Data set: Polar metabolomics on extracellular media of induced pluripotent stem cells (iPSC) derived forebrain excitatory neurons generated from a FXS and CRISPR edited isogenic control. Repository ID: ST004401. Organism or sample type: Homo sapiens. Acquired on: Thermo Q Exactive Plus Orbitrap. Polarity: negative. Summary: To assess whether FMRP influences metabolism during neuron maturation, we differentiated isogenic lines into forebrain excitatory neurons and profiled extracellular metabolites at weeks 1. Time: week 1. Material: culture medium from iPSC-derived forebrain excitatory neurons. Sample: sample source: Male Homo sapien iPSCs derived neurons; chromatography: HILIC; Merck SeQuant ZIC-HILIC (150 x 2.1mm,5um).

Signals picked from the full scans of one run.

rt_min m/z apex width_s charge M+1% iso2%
2.09 132.056 6.3e6 6 - - -
2.09 109.039 6.2e6 6 - - -
2.09 91.029 4.3e6 14 - - -
2.09 131.035 4.1e6 19 - - -
2.09 134.035 2.8e6 19 - - -
2.09 92.024 2.8e6 4 - - -
2.09 122.035 2.4e6 6 - - -
2.09 118.040 2.3e6 23 - - -
2.09 82.028 2.2e6 20 - - -
2.09 105.045 2.2e6 7 - - -
2.09 136.051 2.2e6 6 - - -
2.09 186.078 1.9e6 16 - - -
2.09 124.050 1.8e6 6 - - -
2.09 82.040 1.8e6 6 - - -
2.09 90.008 1.8e6 19 - - -
2.09 123.055 1.7e6 19 - - -
2.09 147.067 1.6e6 4 - - -
2.09 110.035 1.4e6 6 - - -
2.09 162.066 1.3e6 6 - - -
2.09 144.056 1.3e6 19 - - -
2.09 189.077 1.3e6 6 - - -
2.09 95.024 1.2e6 6 - - -
2.09 173.082 1.2e6 6 - - -
2.09 149.046 1.2e6 6 - - -
2.09 146.071 1.1e6 19 - - -
2.09 173.046 1.0e6 6 - - -
2.09 187.062 1.0e6 6 - - -
2.09 146.035 9.5e5 10 - - -
2.09 138.066 9.3e5 4 - - -
2.09 116.024 9.2e5 6 - - -
2.09 78.958 8.0e5 10 - - -
2.09 210.078 7.9e5 6 - - -
2.09 134.071 7.5e5 4 - - -
2.09 150.030 7.1e5 6 - - -
2.09 225.089 7.0e5 4 - - -
2.09 97.039 6.6e5 6 - - -
2.09 135.030 6.3e5 6 - - -
2.09 135.055 5.5e5 19 - - -
2.09 164.082 5.1e5 6 - - -
2.09 162.078 5.0e5 6 - - -
2.09 155.035 4.7e5 4 - - -
2.09 237.089 4.0e5 5 - - -
2.09 239.105 3.8e5 3 - - -
2.09 228.089 3.5e5 5 - - -
2.09 223.073 3.2e5 3 - - -
2.09 251.105 3.1e5 5 - - -
2.09 242.104 3.0e5 8 - - -
2.09 240.089 2.8e5 3 - - -
2.09 241.084 2.8e5 3 - - -
2.09 230.104 2.7e5 5 - - -
2.10 500.118 5.2e5 4 - - -
2.12 468.129 4.2e8 8 1 21 4
2.12 937.267 1.6e7 10 1 46 12
2.12 134.046 2.7e6 11 1 5 -
2.12 117.033 9.2e5 10 - - -
2.12 174.980 8.5e5 10 - - -
2.12 104.143 6.6e5 10 - - -
2.12 233.561 6.0e5 8 2 18 -
2.12 171.138 4.2e5 11 - - -
2.12 552.113 3.5e5 14 - - -
2.12 499.110 6.3e5 7 - - -
2.14 468.447 4.0e5 6 - - -
2.15 468.463 2.8e5 10 - - -
2.17 157.122 2.1e6 10 1 9 -
2.17 143.107 1.0e6 4 - - -
2.17 467.810 4.4e5 10 - - -
2.17 117.020 3.4e5 4 - - -
2.17 468.065 3.6e5 9 - - -
2.17 420.068 3.4e5 16 - - -
2.19 132.056 3.0e6 7 - - -
2.21 204.089 1.7e6 66 1 12 -
2.24 87.044 1.4e6 17 - - -
2.24 568.055 3.8e5 25 - - -
2.26 144.110 7.8e5 7 - - -
2.28 109.039 2.6e6 19 - - -
2.28 92.024 1.2e6 9 - - -
2.28 130.040 1.1e6 6 - - -
2.28 105.045 1.1e6 19 - - -
2.28 133.051 9.7e5 10 - - -
2.31 234.113 6.4e5 8 1 9 -
2.31 129.091 3.1e5 7 - - -
2.38 129.091 1.5e6 7 1 8 -
2.38 307.134 3.2e6 7 1 12 5
2.40 130.040 1.2e6 13 - - -
2.40 133.051 1.0e6 12 - - -
2.40 136.051 8.6e5 6 - - -
2.40 90.008 6.6e5 7 - - -
2.40 867.225 5.0e5 7 1 37 -
2.43 398.087 1.9e7 7 1 16 2
2.43 797.183 4.2e5 6 1 36 -
2.48 160.896 1.0e6 4 - - -
2.48 285.126 7.4e5 6 1 20 -
2.50 129.055 2.0e7 9 1 6 -
2.50 213.963 1.8e6 10 1 8 10
2.50 115.075 1.3e6 9 1 9 -
2.50 486.140 4.1e5 6 1 19 4
2.52 80.964 5.2e5 159 - - -
2.57 116.906 1.2e7 13 1 1 103
2.57 120.900 4.0e6 13 - - -
2.57 122.897 5.2e5 13 - - -
2.57 224.894 2.8e5 13 - - -
2.57 222.897 2.7e5 13 - - -
2.60 160.896 3.3e6 11 1 3 105
2.60 130.040 1.6e6 6 - - -
2.60 134.046 1.3e6 9 - - -
2.60 164.890 1.1e6 13 - - -
2.62 132.056 4.3e6 29 - - -
2.62 145.051 3.1e6 36 1 9 -
2.62 109.039 2.9e6 10 1 6 -
2.62 91.029 1.9e6 170 1 5 3
2.62 118.040 1.7e6 56 1 6 -
2.62 120.056 1.6e6 36 - - -
2.62 135.044 1.5e6 22 - - -
2.62 133.051 1.4e6 137 - - -
2.62 105.045 1.3e6 144 1 8 -
2.62 136.051 1.0e6 30 1 7 -
2.62 175.062 7.4e5 172 - - -
2.62 213.089 5.3e5 166 - - -
2.62 160.051 4.7e5 170 - - -
2.62 225.089 4.3e5 34 - - -
2.62 184.062 4.0e5 166 - - -
2.62 158.046 3.9e5 165 - - -
2.62 216.089 3.9e5 109 - - -
2.62 214.073 3.5e5 36 - - -
2.62 183.067 3.5e5 172 - - -
2.62 156.056 3.2e5 109 - - -
2.62 200.094 3.2e5 172 - - -
2.62 196.062 3.0e5 121 - - -
2.62 201.078 3.0e5 170 - - -
2.62 123.019 2.8e5 170 - - -
2.62 120.019 2.8e5 160 - - -
2.64 92.024 1.1e6 20 1 5 -
2.64 161.082 3.1e5 163 - - -
2.64 134.006 2.9e5 16 - - -
2.64 117.020 2.8e5 16 - - -
2.67 398.087 2.1e7 46 1 16 2
2.67 134.046 1.2e6 39 - - -
2.67 797.183 1.0e6 36 1 32 10
2.67 180.033 6.6e5 19 1 8 -
2.67 420.069 3.6e5 53 - - -
2.67 498.013 3.5e5 43 1 25 -
2.81 109.039 2.6e6 12 - - -
2.91 145.051 3.1e6 127 - - -
2.91 115.039 1.4e6 20 1 6 -
2.91 130.040 1.1e6 35 - - -
2.91 90.008 8.7e5 45 - - -
2.91 94.003 3.1e5 24 - - -
2.91 152.046 2.7e5 127 - - -
2.93 109.039 2.9e6 43 - - -
2.93 92.024 1.2e6 37 1 5 15
2.93 82.040 7.5e5 65 - - -
2.93 108.055 3.4e5 104 - - -
2.93 76.003 3.2e5 71 - - -
2.93 117.020 2.8e5 20 - - -
2.95 132.056 3.3e6 16 - - -
2.95 120.056 1.3e6 10 - - -
2.98 82.028 1.3e6 46 1 4 -
2.98 108.019 6.0e5 159 - - -
3.03 194.104 5.1e5 17 - - -
3.03 222.099 6.9e5 17 - - -
3.15 101.060 4.0e5 62 - - -
3.17 121.029 3.5e5 112 - - -
3.19 84.942 2.4e6 6 - - -
3.22 82.945 4.0e6 6 - - -
3.22 135.011 5.4e5 16 - - -
3.27 106.040 1.3e7 14 - - -
3.27 82.945 7.4e6 4 - - -
3.27 132.056 3.3e6 14 - - -
3.31 126.935 2.1e7 13 1 2 68
3.31 84.942 5.9e6 10 1 1 17
3.31 353.049 5.6e6 15 1 21 4
3.31 130.929 2.6e6 13 1 2 -
3.34 134.046 9.1e5 42 - - -
3.36 202.073 4.4e5 172 1 10 -
3.36 188.092 3.7e5 26 - - -
3.36 212.094 3.5e5 170 - - -
3.39 130.040 1.3e6 93 - - -
3.39 90.008 9.2e5 101 - - -
3.39 161.046 4.0e5 165 - - -
3.39 117.020 3.1e5 33 - - -
3.41 107.035 7.7e6 38 - - -
3.41 132.056 3.6e6 96 - - -
3.41 118.040 1.5e6 97 - - -
3.41 120.056 1.4e6 55 - - -
3.41 92.024 1.2e6 93 - - -
3.41 136.051 1.0e6 84 - - -
3.41 96.055 3.0e5 159 - - -
3.43 82.945 4.5e6 7 - - -
3.46 339.113 2.8e5 22 1 17 5
3.48 116.927 2.8e5 163 - - -
3.48 138.030 2.7e5 165 - - -
3.60 166.053 1.2e6 9 - - -
3.63 94.979 7.9e5 115 - - -
3.68 166.053 1.2e6 35 - - -
3.70 87.044 3.7e6 12 1 4 -
3.77 82.028 1.0e6 83 1 4 -
3.77 137.035 7.1e5 27 - - -
3.80 106.040 1.2e7 10 - - -
3.80 109.039 2.5e6 55 - - -
3.82 82.040 7.2e5 77 - - -
